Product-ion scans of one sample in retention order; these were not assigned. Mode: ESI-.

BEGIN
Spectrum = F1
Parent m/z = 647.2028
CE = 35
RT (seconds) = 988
mass/charge | Int.
--- | ---
221.0276 | 3
245.0744 | 4
265.2312 | 6
283.2082 | 5
305.0199 | 21
379.2325 | 3
397.0351 | 10
415.0048 | 8
455.3952 | 8
473.5270 | 4
511.6088 | 8
513.1896 | 11
529.1642 | 3
549.2450 | 3
555.4863 | 4
573.3920 | 5
587.2908 | 62
605.3309 | 100
615.3682 | 50
628.5128 | 3
629.2251 | 11
END

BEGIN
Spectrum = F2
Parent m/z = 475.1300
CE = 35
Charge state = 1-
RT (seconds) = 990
mass/charge | Int.
--- | ---
132.9425 | 17
329.1884 | 6
340.9431 | 36
342.0829 | 12
348.3416 | 6
354.7284 | 5
371.0016 | 15
387.1352 | 3
393.8066 | 4
403.0258 | 7
412.9883 | 44
431.2602 | 6
439.0125 | 3
441.3233 | 11
456.9503 | 100
END

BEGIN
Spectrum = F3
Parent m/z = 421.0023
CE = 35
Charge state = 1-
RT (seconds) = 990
mass/charge | Int.
--- | ---
190.9981 | 100
317.0164 | 7
402.9239 | 7
END

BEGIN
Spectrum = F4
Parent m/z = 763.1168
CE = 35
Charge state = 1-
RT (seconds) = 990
mass/charge | Int.
--- | ---
259.1270 | 8
403.2164 | 9
421.0295 | 100
589.2318 | 22
590.9774 | 13
629.1196 | 40
745.1237 | 8
END

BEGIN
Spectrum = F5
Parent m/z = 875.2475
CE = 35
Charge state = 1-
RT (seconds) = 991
mass/charge | Int.
--- | ---
533.0538 | 100
770.9485 | 76
END

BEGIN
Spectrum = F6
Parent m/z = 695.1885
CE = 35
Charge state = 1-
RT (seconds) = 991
mass/charge | Int.
--- | ---
353.1436 | 14
465.0665 | 100
503.1427 | 11
631.0513 | 56
END

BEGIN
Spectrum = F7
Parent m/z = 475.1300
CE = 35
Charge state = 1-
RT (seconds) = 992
mass/charge | Int.
--- | ---
251.1387 | 4
272.2567 | 3
303.1779 | 4
340.9508 | 11
371.0291 | 18
413.1666 | 19
456.9561 | 100
END

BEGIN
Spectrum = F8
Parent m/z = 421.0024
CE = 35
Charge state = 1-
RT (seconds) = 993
mass/charge | Int.
--- | ---
191.0071 | 100
317.1150 | 6
403.0128 | 7
END

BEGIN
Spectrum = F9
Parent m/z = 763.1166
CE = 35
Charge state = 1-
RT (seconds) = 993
mass/charge | Int.
--- | ---
316.9641 | 8
376.8579 | 4
403.2542 | 3
421.0373 | 100
571.3089 | 13
628.7256 | 10
716.8806 | 9
END

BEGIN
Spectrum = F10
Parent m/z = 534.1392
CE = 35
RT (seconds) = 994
mass/charge | Int.
--- | ---
191.0734 | 100
192.0980 | 60
369.3327 | 4
399.9872 | 10
435.8422 | 22
END

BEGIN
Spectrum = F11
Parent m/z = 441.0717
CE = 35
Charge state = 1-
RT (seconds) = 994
mass/charge | Int.
--- | ---
167.1361 | 9
175.0781 | 4
192.9337 | 9
250.1273 | 6
265.8893 | 4
277.1169 | 3
304.8082 | 4
320.8196 | 20
323.2411 | 6
336.9800 | 46
341.1240 | 11
342.8740 | 6
379.1471 | 14
394.9565 | 100
396.9677 | 12
423.2989 | 4
END

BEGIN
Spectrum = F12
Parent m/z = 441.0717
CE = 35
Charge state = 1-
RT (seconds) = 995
mass/charge | Int.
--- | ---
132.8237 | 4
161.0223 | 16
190.8740 | 4
232.8013 | 4
279.2714 | 13
328.8539 | 9
335.0053 | 6
336.0656 | 10
336.9160 | 18
341.0972 | 31
342.9911 | 30
374.3993 | 7
394.1023 | 3
395.0625 | 100
397.2176 | 8
423.0594 | 55
END

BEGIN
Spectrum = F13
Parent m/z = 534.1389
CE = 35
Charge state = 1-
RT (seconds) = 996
mass/charge | Int.
--- | ---
191.0022 | 100
192.0958 | 35
341.9112 | 7
400.0574 | 8
414.4251 | 4
436.0938 | 34
516.6970 | 4
END

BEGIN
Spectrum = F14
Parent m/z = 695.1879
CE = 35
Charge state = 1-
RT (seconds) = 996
mass/charge | Int.
--- | ---
257.9519 | 46
323.0110 | 63
353.1506 | 32
492.7497 | 72
532.7793 | 54
560.6247 | 32
596.7866 | 100
604.2006 | 81
612.8007 | 67
648.4407 | 54
END

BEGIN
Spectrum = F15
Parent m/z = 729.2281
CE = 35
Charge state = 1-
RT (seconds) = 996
mass/charge | Int.
--- | ---
368.9535 | 15
387.0172 | 100
536.7586 | 21
550.8542 | 10
711.4113 | 36
END

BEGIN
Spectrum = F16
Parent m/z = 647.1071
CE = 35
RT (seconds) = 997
mass/charge | Int.
--- | ---
184.8446 | 7
202.9980 | 5
244.9677 | 13
265.3314 | 16
283.1135 | 7
304.9031 | 21
358.8941 | 3
379.2879 | 12
397.0321 | 25
415.2037 | 40
435.0561 | 4
503.4252 | 4
513.0621 | 12
529.0381 | 5
555.2792 | 6
569.3820 | 11
573.2606 | 12
587.2216 | 100
597.2823 | 7
605.2896 | 91
615.3837 | 42
629.4740 | 11
END

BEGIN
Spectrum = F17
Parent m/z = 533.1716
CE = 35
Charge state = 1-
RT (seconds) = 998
mass/charge | Int.
--- | ---
191.0272 | 100
END

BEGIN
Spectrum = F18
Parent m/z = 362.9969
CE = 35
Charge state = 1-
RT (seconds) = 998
mass/charge | Int.
--- | ---
133.0484 | 10
190.9986 | 100
259.0252 | 6
302.9717 | 15
344.8532 | 7
END

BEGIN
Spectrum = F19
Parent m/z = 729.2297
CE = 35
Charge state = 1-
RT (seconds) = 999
mass/charge | Int.
--- | ---
369.2112 | 40
387.0384 | 68
417.3331 | 30
499.0338 | 100
631.7888 | 26
681.3608 | 28
END

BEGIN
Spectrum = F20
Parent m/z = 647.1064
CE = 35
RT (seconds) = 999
mass/charge | Int.
--- | ---
203.0977 | 6
265.0781 | 12
283.1437 | 13
305.0399 | 32
359.4044 | 7
378.9501 | 4
397.0242 | 5
415.1851 | 13
417.4922 | 8
511.2907 | 4
514.3719 | 5
515.3654 | 3
529.3484 | 8
537.4832 | 3
555.3558 | 3
559.2357 | 3
569.2944 | 4
573.2278 | 8
585.3739 | 4
586.3759 | 7
587.3598 | 80
605.3000 | 100
614.2526 | 4
615.1381 | 36
615.7545 | 5
END

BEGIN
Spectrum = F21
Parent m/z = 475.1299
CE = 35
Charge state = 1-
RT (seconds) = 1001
mass/charge | Int.
--- | ---
132.8678 | 14
190.8725 | 4
249.0796 | 5
322.2129 | 5
326.9121 | 12
330.0414 | 6
341.9471 | 31
389.1189 | 44
395.8519 | 4
414.0573 | 7
439.7295 | 6
457.9369 | 100
END

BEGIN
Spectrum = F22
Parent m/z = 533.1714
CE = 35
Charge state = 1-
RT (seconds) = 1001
mass/charge | Int.
--- | ---
191.0995 | 100
END

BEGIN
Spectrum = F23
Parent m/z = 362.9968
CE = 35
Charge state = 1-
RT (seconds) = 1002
mass/charge | Int.
--- | ---
110.9604 | 6
132.9941 | 6
191.0135 | 100
258.8617 | 5
302.9150 | 16
344.9734 | 10
END

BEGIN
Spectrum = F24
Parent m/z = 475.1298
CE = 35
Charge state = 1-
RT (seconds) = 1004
mass/charge | Int.
--- | ---
191.0323 | 20
329.6703 | 22
340.4107 | 34
341.9901 | 100
359.8503 | 27
372.2566 | 24
389.2386 | 35
401.8023 | 20
413.7636 | 18
428.7179 | 34
432.0145 | 73
457.8568 | 39
END

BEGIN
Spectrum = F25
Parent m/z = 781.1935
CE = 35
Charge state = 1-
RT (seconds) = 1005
mass/charge | Int.
--- | ---
247.0090 | 9
334.9666 | 65
438.9178 | 100
589.0668 | 18
645.2543 | 12
647.0081 | 34
698.8719 | 31
END

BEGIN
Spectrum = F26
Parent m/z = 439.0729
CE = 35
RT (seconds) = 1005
mass/charge | Int.
--- | ---
191.0380 | 4
203.0997 | 5
230.9633 | 4
259.0704 | 16
304.9717 | 100
334.9942 | 12
341.2942 | 8
421.1497 | 14
END

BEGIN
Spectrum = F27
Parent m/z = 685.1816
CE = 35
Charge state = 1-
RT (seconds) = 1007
mass/charge | Int.
--- | ---
320.9740 | 4
342.9078 | 15
345.0490 | 7
363.0310 | 4
521.0958 | 27
539.2664 | 5
581.2772 | 24
625.1954 | 13
667.1286 | 100
END

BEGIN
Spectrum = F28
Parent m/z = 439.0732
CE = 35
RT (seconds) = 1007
mass/charge | Int.
--- | ---
191.1656 | 4
245.1096 | 3
258.9752 | 6
305.1434 | 100
308.2274 | 3
334.9488 | 13
341.2491 | 3
421.1404 | 7
END

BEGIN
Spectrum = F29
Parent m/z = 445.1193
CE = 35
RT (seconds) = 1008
mass/charge | Int.
--- | ---
203.0736 | 18
264.8829 | 15
268.9583 | 26
273.2769 | 20
283.1265 | 21
311.1234 | 13
324.9498 | 16
328.8387 | 14
341.2298 | 16
347.2639 | 71
355.0152 | 18
361.2446 | 18
365.2374 | 26
381.0875 | 80
426.9852 | 100
END

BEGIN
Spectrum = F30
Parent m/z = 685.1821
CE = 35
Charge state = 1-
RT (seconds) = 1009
mass/charge | Int.
--- | ---
303.0927 | 9
320.7704 | 3
342.9921 | 13
363.1368 | 4
521.1378 | 13
539.0843 | 8
581.1161 | 12
625.1187 | 18
667.2058 | 100
END

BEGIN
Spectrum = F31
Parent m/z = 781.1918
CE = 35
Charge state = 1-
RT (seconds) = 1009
mass/charge | Int.
--- | ---
247.0364 | 11
439.1061 | 100
END

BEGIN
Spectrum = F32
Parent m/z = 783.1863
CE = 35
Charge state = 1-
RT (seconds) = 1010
mass/charge | Int.
--- | ---
337.1017 | 43
441.0875 | 90
486.8033 | 25
591.2764 | 17
675.0783 | 10
685.4529 | 100
END

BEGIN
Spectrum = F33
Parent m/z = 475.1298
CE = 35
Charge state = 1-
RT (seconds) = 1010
mass/charge | Int.
--- | ---
134.9940 | 9
152.8817 | 4
239.0649 | 4
285.1413 | 4
305.0164 | 100
321.2734 | 3
342.9659 | 94
361.0029 | 3
372.8568 | 5
373.8257 | 4
378.9500 | 21
386.9092 | 7
397.3346 | 5
432.8438 | 6
458.9034 | 40
END

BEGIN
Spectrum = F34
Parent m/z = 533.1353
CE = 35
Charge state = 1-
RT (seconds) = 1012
mass/charge | Int.
--- | ---
191.1388 | 100
END

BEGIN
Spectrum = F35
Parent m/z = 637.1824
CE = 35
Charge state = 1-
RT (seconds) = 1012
mass/charge | Int.
--- | ---
295.0566 | 100
313.1111 | 23
365.8620 | 11
423.1725 | 20
426.7766 | 13
444.9205 | 10
503.2546 | 69
577.3348 | 12
END

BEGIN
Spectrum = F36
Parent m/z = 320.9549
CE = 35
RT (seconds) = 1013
mass/charge | Int.
--- | ---
205.0027 | 4
247.0245 | 4
261.0350 | 100
303.0217 | 10
END

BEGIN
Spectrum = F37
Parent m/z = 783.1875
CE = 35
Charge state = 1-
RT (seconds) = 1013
mass/charge | Int.
--- | ---
438.9365 | 86
440.9462 | 100
645.2641 | 47
647.2618 | 50
685.4317 | 26
END

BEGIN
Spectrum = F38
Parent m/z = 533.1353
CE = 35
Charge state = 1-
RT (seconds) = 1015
mass/charge | Int.
--- | ---
191.1178 | 100
END

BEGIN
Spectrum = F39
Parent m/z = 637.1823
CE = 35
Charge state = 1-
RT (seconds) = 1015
mass/charge | Int.
--- | ---
295.0972 | 100
490.9271 | 5
503.0950 | 72
565.2911 | 5
572.9276 | 9
END

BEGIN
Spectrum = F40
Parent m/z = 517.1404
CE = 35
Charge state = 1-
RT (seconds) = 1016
mass/charge | Int.
--- | ---
175.1320 | 100
181.1157 | 13
267.2095 | 21
269.1948 | 10
293.2835 | 13
337.1575 | 71
381.1602 | 20
381.9980 | 10
383.0225 | 84
455.1155 | 15
457.0081 | 32
471.3718 | 34
480.8611 | 15
498.9869 | 48
END

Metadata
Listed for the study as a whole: Petroselinum crispum, blank sample
Instrument: LTQ-FT (Thermo Fisher Scientific)
This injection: cultivar: Paramount; tissue: shoot; treatment: greenhouse grown, 34S labeled
Project: LC-MS analysis of parsley
Accession: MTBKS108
